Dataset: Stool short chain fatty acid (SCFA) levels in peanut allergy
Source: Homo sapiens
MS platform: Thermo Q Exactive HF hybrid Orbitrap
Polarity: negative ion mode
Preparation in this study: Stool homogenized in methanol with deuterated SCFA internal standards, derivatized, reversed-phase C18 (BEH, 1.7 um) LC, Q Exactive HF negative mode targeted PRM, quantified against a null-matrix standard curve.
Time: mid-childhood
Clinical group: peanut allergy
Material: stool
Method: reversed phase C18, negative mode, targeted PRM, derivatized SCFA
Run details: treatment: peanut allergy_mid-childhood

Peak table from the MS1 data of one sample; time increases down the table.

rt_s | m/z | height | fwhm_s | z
275 | 205.892 | 7.8e3 | 7 | -
275 | 207.890 | 7.3e3 | 7 | -
275 | 206.988 | 7.3e3 | 3 | -
275 | 277.937 | 6.3e3 | 8 | -
276 | 258.819 | 9.6e3 | 36 | -
276 | 182.988 | 7.9e3 | 5 | -
276 | 196.811 | 6.8e3 | 5 | -
276 | 200.919 | 6.0e3 | 3 | -
276 | 208.840 | 1.4e4 | 40 | -
276 | 253.827 | 8.9e3 | 13 | -
276 | 228.964 | 6.5e3 | 9 | -
276 | 359.872 | 7.3e3 | 7 | -
276 | 222.899 | 6.9e3 | 3 | -
276 | 248.919 | 6.6e3 | 4 | -
276 | 228.994 | 6.3e3 | 16 | -
276 | 255.919 | 6.2e3 | 2 | -
276 | 248.980 | 5.9e3 | 1 | -
277 | 353.857 | 1.2e4 | 2 | -
277 | 366.870 | 8.2e3 | 2 | -
277 | 205.787 | 7.3e3 | 10 | -
277 | 257.006 | 6.8e3 | 4 | -
277 | 429.860 | 6.5e3 | 2 | -
277 | 305.918 | 1.3e4 | 78 | -
277 | 375.863 | 8.7e3 | 12 | -
277 | 351.901 | 8.6e3 | 11 | -
277 | 202.997 | 7.0e3 | 6 | -
277 | 187.038 | 6.3e3 | 3 | -
277 | 232.859 | 6.2e3 | 3 | -
277 | 191.936 | 6.6e3 | 3 | -
277 | 200.998 | 6.6e3 | 5 | -
278 | 206.840 | 2.5e4 | 54 | -
278 | 228.897 | 6.3e3 | 4 | -
278 | 235.852 | 1.2e4 | 6 | -
278 | 184.025 | 8.0e3 | 7 | -
278 | 256.822 | 7.6e3 | 9 | -
278 | 206.988 | 6.6e3 | 1 | -
278 | 241.793 | 6.6e3 | 3 | -
278 | 250.921 | 5.8e3 | 2 | -
278 | 353.857 | 1.0e4 | 1 | -
278 | 372.905 | 8.6e3 | 1 | -
278 | 253.904 | 7.3e3 | 2 | -
278 | 327.860 | 6.5e3 | 2 | -
279 | 236.001 | 1.4e4 | 12 | -
279 | 297.846 | 7.8e3 | 16 | -
279 | 214.048 | 7.4e3 | 11 | -
279 | 268.869 | 7.1e3 | 4 | -
279 | 227.967 | 6.6e3 | 10 | -
279 | 191.931 | 6.0e3 | 4 | -
279 | 185.027 | 8.1e3 | 3 | -
279 | 339.131 | 7.4e3 | 3 | -
279 | 355.856 | 6.9e3 | 2 | -
279 | 211.918 | 6.4e3 | 3 | -
279 | 445.832 | 6.4e3 | 6 | -
279 | 265.122 | 6.3e3 | 1 | -
279 | 155.873 | 6.3e3 | 3 | -
279 | 232.915 | 2.1e4 | 20 | -
279 | 411.855 | 7.6e3 | 2 | -
279 | 264.935 | 7.6e3 | 6 | -
279 | 299.016 | 7.4e3 | 7 | -
279 | 369.862 | 6.4e3 | 10 | -
280 | 161.849 | 2.0e4 | 55 | -
280 | 353.857 | 1.2e4 | 2 | -
280 | 228.898 | 7.1e3 | 1 | -
280 | 207.783 | 6.4e3 | 10 | -
280 | 273.885 | 6.0e3 | 4 | -
280 | 291.008 | 8.7e3 | 11 | -
280 | 272.925 | 8.2e3 | 37 | -
280 | 219.009 | 7.1e3 | 16 | -
280 | 265.887 | 1.8e4 | 77 | -
280 | 207.878 | 1.5e4 | 14 | -
280 | 418.847 | 1.1e4 | 10 | -
280 | 174.828 | 9.1e3 | 12 | -
280 | 176.952 | 8.8e3 | 19 | -
280 | 333.930 | 6.2e3 | 3 | -
280 | 253.904 | 6.2e3 | 1 | -
280 | 198.895 | 6.0e3 | 2 | -
280 | 273.924 | 7.9e3 | 10 | -
280 | 359.853 | 7.3e3 | 2 | -
280 | 218.989 | 6.1e3 | 3 | -
281 | 175.968 | 6.6e3 | 3 | -
281 | 254.892 | 6.1e3 | 2 | -
281 | 433.872 | 1.3e4 | 86 | -
281 | 254.990 | 7.3e3 | 5 | -
281 | 269.982 | 6.3e3 | 36 | -
281 | 207.868 | 6.1e3 | 5 | -
281 | 191.019 | 6.9e3 | 20 | -
282 | 353.856 | 1.0e4 | 5 | -
282 | 223.918 | 6.5e3 | 4 | -
282 | 235.850 | 1.4e4 | 10 | -
282 | 276.880 | 8.4e3 | 11 | -
282 | 266.924 | 6.7e3 | 6 | -
282 | 372.904 | 6.0e3 | 2 | -
282 | 309.914 | 7.0e3 | 3 | -
282 | 231.863 | 6.9e3 | 9 | -
282 | 276.923 | 6.0e3 | 3 | -
282 | 212.911 | 1.2e4 | 47 | -
282 | 228.897 | 8.7e3 | 5 | -
282 | 326.904 | 6.5e3 | 3 | -
283 | 248.919 | 7.5e3 | 10 | -
283 | 200.998 | 7.3e3 | 2 | -
